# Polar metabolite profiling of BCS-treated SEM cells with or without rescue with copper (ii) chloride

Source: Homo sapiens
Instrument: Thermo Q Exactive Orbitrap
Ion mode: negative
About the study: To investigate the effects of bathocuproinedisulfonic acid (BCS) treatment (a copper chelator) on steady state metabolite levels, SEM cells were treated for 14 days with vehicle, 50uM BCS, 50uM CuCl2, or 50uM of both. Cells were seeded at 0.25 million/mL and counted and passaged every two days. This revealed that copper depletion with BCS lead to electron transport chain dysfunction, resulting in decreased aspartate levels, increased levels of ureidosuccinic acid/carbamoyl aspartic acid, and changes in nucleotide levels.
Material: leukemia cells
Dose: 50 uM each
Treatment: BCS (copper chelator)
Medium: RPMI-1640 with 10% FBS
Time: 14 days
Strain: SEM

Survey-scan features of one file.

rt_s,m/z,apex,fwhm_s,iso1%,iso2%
400,113.024,1.2e5,6,-,-
400,484.978,1.1e5,15,-,-
400,153.988,9.7e4,7,-,-
401,182.989,2.8e5,38,-,-
401,294.179,2.0e5,31,-,-
401,770.963,1.6e5,9,-,-
401,295.885,1.6e5,31,-,-
401,150.002,1.5e5,9,-,-
401,353.017,1.2e5,16,-,-
401,362.804,1.2e5,5,-,-
401,297.883,1.1e5,6,-,-
403,143.108,1.4e6,15,-,-
403,780.953,9.4e5,36,32,-
403,356.999,2.3e5,22,-,-
403,802.934,2.3e5,22,-,-
403,112.985,2.1e5,13,-,-
403,363.177,2.1e5,10,-,-
403,158.127,1.9e5,43,-,-
403,458.981,1.5e5,9,-,-
403,700.023,1.5e5,6,-,-
403,408.981,1.3e5,24,-,-
403,125.024,1.2e5,6,-,-
404,270.101,3.2e5,31,-,-
404,244.007,1.3e5,32,-,-
406,111.009,1.8e6,15,-,-
406,135.945,1.8e5,24,-,-
406,317.043,1.4e5,19,-,-
406,518.947,1.3e5,9,-,-
406,574.083,1.2e5,25,-,-
406,569.987,1.2e5,18,-,-
406,179.035,1.1e5,9,-,-
407,110.991,1.7e6,15,7,-
407,274.006,2.5e5,18,-,-
407,169.087,2.1e5,18,-,-
407,183.012,2.0e5,7,-,-
407,320.007,2.0e5,18,-,-
407,269.249,1.6e5,4,-,-
407,139.998,1.4e5,9,-,-
407,127.004,1.2e5,13,-,-
407,721.002,1.2e5,6,-,-
407,393.982,1.1e5,12,-,-
409,128.035,8.6e5,53,-,-
409,123.009,7.1e5,50,-,-
409,363.012,4.7e5,22,-,-
409,275.027,4.0e5,34,-,-
409,171.066,1.5e5,18,-,-
409,213.982,1.4e5,9,-,-
409,319.930,1.1e5,9,-,-
409,244.986,1.1e5,13,-,-
410,424.967,9.7e4,3,-,-
410,129.056,4.0e5,121,-,-
410,396.039,3.8e5,15,-,-
410,173.001,2.3e5,7,-,-
410,135.030,2.2e5,7,-,-
410,199.018,2.1e5,37,-,-
410,170.020,2.0e5,18,-,-
410,400.949,1.7e5,15,-,-
410,159.015,1.6e5,12,-,-
410,145.051,1.6e5,18,-,-
410,311.995,1.4e5,27,-,-
410,103.040,1.2e5,6,-,-
411,363.040,4.6e5,13,-,-
411,363.183,1.8e5,10,-,-
412,126.986,1.6e6,37,-,-
412,384.975,8.8e5,25,24,-
412,216.030,3.8e5,21,-,-
412,362.806,2.7e5,13,-,-
412,274.890,2.6e5,13,-,-
412,220.007,2.5e5,28,-,-
412,185.155,2.4e5,43,-,-
412,764.955,1.6e5,7,-,-
412,395.167,1.6e5,10,-,-
412,161.036,1.3e5,13,-,-
412,198.986,9.8e4,6,-,-
413,362.946,4.4e5,16,-,-
413,274.988,3.2e5,16,-,-
413,274.973,1.3e5,16,-,-
413,748.981,1.1e6,15,30,-
413,80.891,4.3e5,18,-,-
413,770.962,2.3e5,10,-,-
413,249.010,2.3e5,16,-,-
413,199.010,2.2e5,10,-,-
413,221.015,2.0e5,21,-,-
413,558.993,1.8e5,12,-,-
413,136.040,1.3e5,9,-,-
415,187.022,2.0e6,21,12,-
415,319.003,1.6e6,29,-,-
415,80.780,1.5e6,19,-,-
415,261.010,1.2e6,19,14,-
415,246.023,9.8e5,20,-,-
415,154.981,5.1e5,31,-,-
415,233.015,5.1e5,13,-,-
415,80.779,4.4e5,15,-,-
415,203.017,3.8e5,21,-,-
415,214.010,3.8e5,28,-,-
415,122.001,3.5e5,13,-,-
415,204.013,3.3e5,16,-,-
415,699.022,3.2e5,24,-,-
415,230.986,2.7e5,6,-,-
415,180.993,2.7e5,10,-,-
415,248.002,2.6e5,30,-,-
415,201.026,2.6e5,21,-,-
415,199.022,2.6e5,9,-,-
415,135.971,2.5e5,16,-,-
415,188.035,2.4e5,7,-,-
415,90.750,2.3e5,19,-,-
415,117.034,2.2e5,22,-,-
415,394.760,1.9e5,30,-,-
415,303.045,1.5e5,21,-,-
415,141.018,1.4e5,9,-,-
415,230.019,1.3e5,16,-,-
416,316.040,9.9e5,22,-,-
416,440.970,2.1e5,22,-,-
416,119.035,1.1e6,6,-,-
416,527.024,5.9e5,6,23,-
416,593.978,5.9e5,37,34,-
416,196.040,4.4e5,30,-,-
416,288.034,3.5e5,6,-,-
416,290.013,2.9e5,4,-,-
416,349.014,2.8e5,24,-,-
416,492.036,2.1e5,3,-,-
417,568.983,3.4e5,37,-,-
418,511.030,1.9e6,5,18,-
418,555.022,1.4e6,6,25,-
418,301.038,5.3e5,5,-,-
418,161.046,5.3e5,10,-,-
418,386.973,4.1e5,9,-,-
418,229.959,3.6e5,10,-,-
418,153.991,3.5e5,7,-,-
418,376.984,3.0e5,6,-,-
418,318.054,2.7e5,8,-,-
418,274.062,2.6e5,4,-,-
418,651.092,2.5e5,4,-,-
418,328.014,2.2e5,6,-,-
418,106.996,1.9e5,32,-,-
418,154.047,1.9e5,15,-,-
418,458.981,1.8e5,6,-,-
418,290.058,1.4e5,6,-,-
418,625.065,1.2e5,3,-,-
419,275.058,8.5e5,5,-,-
419,303.053,8.0e5,5,-,-
419,434.128,7.3e5,7,18,-
419,319.048,6.6e5,7,-,-
419,291.053,3.9e5,6,-,-
419,291.008,3.3e5,6,-,-
419,560.990,1.7e5,7,-,-
419,345.027,1.3e5,6,-,-
419,117.019,1.4e6,10,-,-
419,163.025,1.2e6,9,-,-
419,750.980,7.6e5,7,-,-
419,329.033,5.7e5,4,-,-
419,247.063,5.4e5,5,-,-
419,91.249,5.0e5,7,-,-
419,337.022,5.0e5,55,-,-
419,782.950,4.1e5,10,-,-
419,174.041,3.6e5,9,-,-
419,81.002,3.4e5,6,-,-
419,177.041,3.3e5,16,-,-
419,154.996,3.1e5,10,-,-
419,233.067,2.7e5,9,-,-
419,285.025,2.6e5,11,-,-
419,306.027,2.5e5,5,-,-
419,152.035,2.5e5,13,-,-
419,302.057,2.2e5,4,-,-
419,333.028,2.1e5,5,-,-
419,300.042,1.9e5,6,-,-
419,373.022,1.8e5,6,-,-
419,333.046,1.4e5,9,-,-
419,329.975,1.0e5,3,-,-
420,389.013,6.8e5,6,21,-
420,301.057,4.9e5,7,-,-
420,368.984,4.5e5,9,-,-
420,257.011,4.1e5,6,-,-
420,557.021,2.4e5,7,-,-
420,315.072,2.1e5,9,-,-
420,373.078,1.8e5,25,-,-
420,488.991,1.6e5,6,-,-
421,263.041,1.8e6,12,10,-
421,159.011,1.6e6,6,-,-
421,197.031,1.5e6,7,-,-
421,317.052,1.5e6,11,-,-
421,293.051,1.4e6,9,15,-
421,275.040,1.4e6,10,-,-
421,329.052,1.3e6,10,22,-
421,277.057,1.1e6,9,-,-
421,287.041,1.0e6,7,-,-
421,201.041,9.7e5,10,-,-
421,289.056,9.2e5,9,-,-
421,291.036,9.2e5,7,-,-
421,83.014,9.1e5,9,-,-
421,247.046,8.4e5,9,-,-
421,292.011,8.3e5,7,-,-
421,392.009,8.0e5,7,18,-
421,525.008,7.9e5,7,-,-
421,199.025,7.0e5,10,-,-
421,752.977,6.4e5,9,47,-
421,213.041,6.2e5,19,-,-
421,247.027,6.1e5,6,-,-
421,73.029,5.9e5,12,-,-
421,317.032,5.1e5,6,-,-
